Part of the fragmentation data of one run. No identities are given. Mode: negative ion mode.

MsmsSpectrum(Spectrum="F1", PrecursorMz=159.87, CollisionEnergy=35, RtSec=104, masses=[57.97, 59.97, 68.99, 87.69, 102.99, 112.98, 130.98, 131.98, 132.98, 159.87], heights=[64, 15, 11, 6, 3, 7, 7, 9, 6, 100])

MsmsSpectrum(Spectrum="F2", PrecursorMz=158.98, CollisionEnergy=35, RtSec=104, masses=[57.97, 58.98, 59.97, 68.99, 86.99, 102.99, 112.98, 130.98, 131.98, 158.85], heights=[100, 6, 24, 76, 5, 39, 56, 69, 8, 7])

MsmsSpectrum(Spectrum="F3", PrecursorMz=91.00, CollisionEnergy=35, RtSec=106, masses=[56.23, 67.79, 80.73, 87.69], heights=[81, 88, 98, 100])

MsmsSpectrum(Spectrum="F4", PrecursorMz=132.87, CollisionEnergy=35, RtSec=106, masses=[81.06, 87.70, 91.88, 93.97, 105.80, 110.27, 110.28, 111.39, 115.92, 132.87], heights=[2, 2, 3, 2, 2, 2, 2, 2, 3, 100])

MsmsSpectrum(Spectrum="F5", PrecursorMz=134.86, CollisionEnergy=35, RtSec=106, masses=[134.86], heights=[100])

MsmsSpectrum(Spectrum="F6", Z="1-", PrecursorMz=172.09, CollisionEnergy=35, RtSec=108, masses=[131.06, 156.06, 157.06, 172.09], heights=[3, 72, 7, 100])

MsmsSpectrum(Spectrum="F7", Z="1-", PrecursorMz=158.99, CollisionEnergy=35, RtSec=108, masses=[57.97, 58.98, 59.97, 68.99, 102.99, 103.99, 112.98, 130.98, 131.98, 158.85], heights=[100, 7, 25, 70, 39, 5, 66, 85, 10, 7])

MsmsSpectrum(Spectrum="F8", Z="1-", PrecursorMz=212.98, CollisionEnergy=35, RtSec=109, masses=[59.51, 87.69, 87.70, 88.13, 91.88, 97.33, 123.91, 131.28, 168.99, 190.95], heights=[5, 6, 5, 5, 6, 5, 6, 6, 100, 5])

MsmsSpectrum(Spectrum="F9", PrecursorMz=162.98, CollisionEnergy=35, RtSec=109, masses=[57.97, 61.99, 62.01, 90.00, 118.99, 120.01, 131.22, 158.78, 162.84, 162.90], heights=[2, 2, 6, 6, 36, 2, 1, 1, 100, 1])

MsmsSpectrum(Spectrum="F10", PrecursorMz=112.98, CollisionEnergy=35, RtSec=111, masses=[68.99, 112.98], heights=[100, 6])

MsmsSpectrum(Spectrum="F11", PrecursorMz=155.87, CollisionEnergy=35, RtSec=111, masses=[57.97, 155.87], heights=[88, 100])

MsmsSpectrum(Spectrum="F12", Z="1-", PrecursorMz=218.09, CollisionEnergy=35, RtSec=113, masses=[156.06, 172.09, 173.09], heights=[22, 100, 6])

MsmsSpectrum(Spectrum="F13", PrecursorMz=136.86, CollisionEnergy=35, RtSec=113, masses=[93.03, 136.86, 137.02], heights=[1, 100, 1])

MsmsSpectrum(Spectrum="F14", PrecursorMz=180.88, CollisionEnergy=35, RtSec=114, masses=[57.97, 59.97, 87.69, 114.93, 116.93, 180.81, 180.88], heights=[67, 5, 4, 11, 52, 3, 100])

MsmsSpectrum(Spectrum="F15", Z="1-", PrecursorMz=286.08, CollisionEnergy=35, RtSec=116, masses=[68.99, 112.98], heights=[100, 81])

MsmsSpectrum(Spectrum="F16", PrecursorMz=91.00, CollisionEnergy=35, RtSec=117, masses=[51.09, 54.00, 54.10, 54.52, 65.42, 65.66, 66.25, 70.73, 87.69, 87.70], heights=[70, 77, 68, 73, 69, 76, 86, 72, 100, 93])

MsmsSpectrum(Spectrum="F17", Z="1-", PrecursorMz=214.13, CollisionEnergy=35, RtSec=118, masses=[77.92, 87.70, 87.70, 93.14, 94.04, 94.14, 122.89, 156.06, 196.26, 214.13], heights=[14, 43, 15, 14, 13, 15, 18, 72, 13, 100])

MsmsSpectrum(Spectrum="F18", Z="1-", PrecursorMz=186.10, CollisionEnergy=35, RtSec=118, masses=[57.97, 61.99, 68.99, 87.69, 91.88, 112.98, 139.87, 156.06, 157.06, 186.10], heights=[4, 13, 50, 4, 5, 56, 6, 38, 5, 100])

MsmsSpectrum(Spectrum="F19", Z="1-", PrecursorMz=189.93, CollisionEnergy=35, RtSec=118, masses=[61.99, 87.92, 101.95, 102.92, 102.95, 103.92, 143.86, 145.94, 146.94, 161.87], heights=[21, 31, 91, 67, 49, 31, 100, 45, 28, 29])

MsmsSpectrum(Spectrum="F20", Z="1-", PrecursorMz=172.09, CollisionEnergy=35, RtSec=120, masses=[131.06, 156.06, 157.06, 172.09], heights=[1, 38, 4, 100])

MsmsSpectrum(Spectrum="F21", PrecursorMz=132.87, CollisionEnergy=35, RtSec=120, masses=[132.87], heights=[100])

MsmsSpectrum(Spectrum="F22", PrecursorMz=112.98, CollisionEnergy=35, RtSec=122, masses=[68.99, 112.98], heights=[100, 7])

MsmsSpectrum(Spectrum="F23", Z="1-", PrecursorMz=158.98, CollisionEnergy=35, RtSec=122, masses=[57.97, 58.98, 59.97, 68.99, 102.99, 103.99, 112.98, 130.98, 131.98, 158.85], heights=[100, 5, 26, 38, 47, 6, 34, 87, 9, 6])

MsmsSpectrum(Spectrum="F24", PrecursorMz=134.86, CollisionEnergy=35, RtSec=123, masses=[61.99, 134.86], heights=[1, 100])

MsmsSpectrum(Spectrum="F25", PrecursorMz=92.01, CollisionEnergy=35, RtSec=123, masses=[53.82, 67.88, 70.63, 70.64, 70.70, 75.88, 82.48, 82.50, 82.67, 87.69], heights=[26, 24, 24, 25, 30, 23, 30, 28, 23, 100])

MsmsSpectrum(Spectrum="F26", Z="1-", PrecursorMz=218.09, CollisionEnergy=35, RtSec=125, masses=[156.06, 172.09, 173.09], heights=[13, 100, 7])

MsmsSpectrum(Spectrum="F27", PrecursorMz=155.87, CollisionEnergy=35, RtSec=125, masses=[57.97, 155.87, 156.06], heights=[82, 100, 3])

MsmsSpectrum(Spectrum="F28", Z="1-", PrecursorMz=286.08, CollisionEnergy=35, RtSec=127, masses=[68.99, 112.98], heights=[64, 100])

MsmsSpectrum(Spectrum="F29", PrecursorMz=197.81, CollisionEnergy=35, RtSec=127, masses=[160.84, 162.84, 197.81], heights=[35, 100, 99])

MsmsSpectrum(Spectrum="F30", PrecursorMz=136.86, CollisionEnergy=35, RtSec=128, masses=[91.00, 93.03, 136.86, 137.02], heights=[1, 2, 100, 1])

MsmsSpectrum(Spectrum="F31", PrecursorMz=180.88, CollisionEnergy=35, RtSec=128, masses=[57.97, 59.97, 87.70, 112.98, 114.94, 116.93, 136.91, 180.81, 180.88], heights=[78, 7, 4, 4, 12, 56, 4, 6, 100])

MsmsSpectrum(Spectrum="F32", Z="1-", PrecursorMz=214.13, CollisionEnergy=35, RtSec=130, masses=[54.31, 62.06, 66.13, 70.61, 80.85, 87.70, 91.88, 93.98, 156.06, 214.13], heights=[12, 12, 14, 13, 13, 21, 23, 13, 23, 100])

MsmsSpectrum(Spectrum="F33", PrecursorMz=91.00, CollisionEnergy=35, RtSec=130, masses=[54.96, 57.54, 59.98, 62.07, 66.02, 67.68, 83.40, 87.68, 87.70, 87.70], heights=[53, 40, 54, 33, 38, 36, 35, 38, 100, 41])

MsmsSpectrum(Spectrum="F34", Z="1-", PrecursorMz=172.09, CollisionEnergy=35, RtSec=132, masses=[131.06, 156.06, 157.06, 172.09], heights=[2, 62, 6, 100])

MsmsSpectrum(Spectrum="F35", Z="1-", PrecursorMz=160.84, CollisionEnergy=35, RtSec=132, masses=[58.98, 59.97, 61.99, 91.88, 104.98, 131.98, 132.98, 157.86, 160.84, 160.87], heights=[1, 4, 1, 1, 6, 1, 11, 2, 100, 1])

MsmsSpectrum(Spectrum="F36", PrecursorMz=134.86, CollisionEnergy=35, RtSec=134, masses=[61.99, 134.86], heights=[1, 100])

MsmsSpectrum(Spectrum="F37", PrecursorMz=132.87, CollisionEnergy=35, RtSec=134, masses=[132.87], heights=[100])

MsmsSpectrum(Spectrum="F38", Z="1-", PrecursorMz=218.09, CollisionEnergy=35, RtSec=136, masses=[156.06, 172.09, 173.09], heights=[14, 100, 6])

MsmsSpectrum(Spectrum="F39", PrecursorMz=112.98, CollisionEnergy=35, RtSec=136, masses=[68.99, 112.98], heights=[100, 7])

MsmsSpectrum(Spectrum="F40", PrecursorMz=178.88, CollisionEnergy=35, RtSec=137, masses=[57.97, 84.99, 114.94, 135.91, 178.81, 178.88], heights=[35, 5, 39, 2, 6, 100])

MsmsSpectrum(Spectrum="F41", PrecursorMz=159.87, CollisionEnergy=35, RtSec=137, masses=[57.97, 59.97, 68.99, 102.99, 103.99, 112.98, 130.98, 131.98, 132.98, 159.87], heights=[93, 25, 12, 11, 11, 15, 12, 23, 11, 100])

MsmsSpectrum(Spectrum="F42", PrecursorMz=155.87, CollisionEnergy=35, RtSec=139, masses=[57.97, 155.87, 156.06], heights=[87, 100, 3])

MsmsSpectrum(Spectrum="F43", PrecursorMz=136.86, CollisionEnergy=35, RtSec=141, masses=[91.87, 91.88, 93.03, 136.86], heights=[1, 1, 2, 100])

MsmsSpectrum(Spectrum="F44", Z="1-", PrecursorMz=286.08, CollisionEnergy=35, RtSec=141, masses=[68.99, 112.98], heights=[72, 100])

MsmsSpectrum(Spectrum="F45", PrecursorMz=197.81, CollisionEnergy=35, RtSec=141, masses=[160.84, 162.84, 197.81], heights=[29, 75, 100])

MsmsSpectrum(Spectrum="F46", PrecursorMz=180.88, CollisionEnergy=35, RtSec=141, masses=[57.97, 59.97, 83.02, 114.93, 116.93, 180.81, 180.88], heights=[93, 9, 3, 12, 67, 9, 100])

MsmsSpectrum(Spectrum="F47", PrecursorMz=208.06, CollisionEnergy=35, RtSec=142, masses=[118.99, 156.06, 157.86, 159.86, 162.84, 163.85, 172.09, 173.09], heights=[5, 11, 12, 22, 10, 5, 100, 8])

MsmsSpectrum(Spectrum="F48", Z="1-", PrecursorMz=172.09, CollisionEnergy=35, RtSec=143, masses=[131.06, 156.06, 157.06, 172.09], heights=[1, 38, 4, 100])

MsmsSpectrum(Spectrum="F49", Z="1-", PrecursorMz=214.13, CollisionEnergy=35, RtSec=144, masses=[81.09, 87.70, 87.70, 91.88, 122.89, 156.06, 158.94, 172.09, 186.90, 214.13], heights=[3, 3, 5, 4, 5, 23, 3, 3, 6, 100])

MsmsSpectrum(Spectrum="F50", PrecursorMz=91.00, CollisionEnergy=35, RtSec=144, masses=[55.03, 55.11, 59.98, 62.05, 70.41, 70.58, 70.67, 86.33, 87.69, 87.70], heights=[56, 53, 66, 59, 54, 56, 57, 60, 100, 61])

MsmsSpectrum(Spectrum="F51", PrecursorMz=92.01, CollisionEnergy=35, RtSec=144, masses=[51.54, 52.55, 55.04, 58.48, 81.01, 81.19, 87.69, 87.69, 87.70, 91.88], heights=[60, 64, 61, 56, 62, 61, 91, 100, 84, 89])

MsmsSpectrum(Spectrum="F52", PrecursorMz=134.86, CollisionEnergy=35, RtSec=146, masses=[61.99, 134.86], heights=[1, 100])

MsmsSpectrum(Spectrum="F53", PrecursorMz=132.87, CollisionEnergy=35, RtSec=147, masses=[62.03, 131.16, 132.87], heights=[1, 1, 100])

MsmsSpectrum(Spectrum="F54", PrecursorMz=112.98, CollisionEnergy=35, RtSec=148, masses=[68.99, 112.98], heights=[100, 6])

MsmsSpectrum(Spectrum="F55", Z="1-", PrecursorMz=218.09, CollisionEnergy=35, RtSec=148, masses=[156.06, 172.09, 173.09], heights=[7, 100, 6])

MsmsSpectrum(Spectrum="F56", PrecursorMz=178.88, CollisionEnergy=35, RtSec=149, masses=[57.97, 84.99, 114.93, 135.91, 178.81, 178.88], heights=[63, 4, 59, 2, 8, 100])

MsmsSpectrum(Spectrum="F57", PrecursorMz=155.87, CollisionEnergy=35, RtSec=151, masses=[57.97, 87.70, 155.87, 156.06], heights=[86, 3, 100, 3])

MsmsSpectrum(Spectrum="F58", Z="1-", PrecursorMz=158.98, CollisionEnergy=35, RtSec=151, masses=[57.97, 59.97, 68.99, 102.99, 103.99, 112.98, 130.98, 131.98, 158.85, 158.98], heights=[63, 14, 35, 55, 8, 28, 100, 13, 10, 5])

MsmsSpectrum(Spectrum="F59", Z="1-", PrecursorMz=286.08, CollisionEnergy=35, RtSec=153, masses=[68.99, 112.98], heights=[95, 100])

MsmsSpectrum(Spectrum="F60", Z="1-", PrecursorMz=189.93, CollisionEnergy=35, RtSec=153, masses=[61.99, 101.95, 102.92, 102.95, 103.92, 115.92, 143.86, 145.94, 146.94, 161.87], heights=[16, 68, 73, 29, 34, 12, 60, 100, 34, 37])

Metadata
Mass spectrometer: Thermo Q Exactive Orbitrap
Run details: run type: blank
Title: Metabolomic analysis of Axon Regeneration in Xenopus laevis Retina
Repository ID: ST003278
